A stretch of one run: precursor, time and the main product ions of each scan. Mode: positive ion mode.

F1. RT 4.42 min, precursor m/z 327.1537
{241.1544, 5}
{281.1490, 3}
{283.1641, 100}
{312.0621, 4}
{327.1537, 26}

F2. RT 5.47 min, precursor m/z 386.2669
{107.0492, 24}
{135.1036, 4}
{151.0139, 4}
{318.2093, 33}
{386.2654, 100}

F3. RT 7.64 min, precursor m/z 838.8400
{90.9767, 25}
{158.9642, 41}
{226.9517, 100}
{294.9386, 2}
{362.9269, 24}
{430.9142, 18}
{702.0393, 2}
{814.4735, 2}

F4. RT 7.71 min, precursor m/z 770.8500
{90.9767, 37}
{158.9642, 53}
{226.9518, 100}
{294.9392, 5}
{362.9267, 20}
{430.9143, 11}

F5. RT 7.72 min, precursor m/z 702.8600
{90.9767, 36}
{158.9642, 47}
{226.9517, 100}
{294.9383, 6}
{362.9265, 19}
{430.9141, 6}

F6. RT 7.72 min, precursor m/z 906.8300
{90.9768, 26}
{158.9642, 44}
{200.7691, 2}
{226.9289, 3}
{226.9518, 100}
{294.9384, 3}
{362.9267, 32}
{430.9153, 24}

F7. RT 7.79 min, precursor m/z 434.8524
{90.9766, 100}
{220.9344, 75}
{288.9221, 32}
{299.1067, 3}
{370.8241, 2}

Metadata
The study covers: Pseudomonas, Bacillus
Instrument: Q Exactive
Study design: Time course of interaction between Pseudomonas and Bacillus in LB medium, sampled at 24, 48, 72 and 96 hours. Cultures include Bacillus strain 3610, Pseudomonas strain 1606, a T6SS-related strain and a triple mutant, plus LB medium controls.
Run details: strain: 1606; medium: LB; time: 96 hours
Study: Pseud Bac timecourse
MassIVE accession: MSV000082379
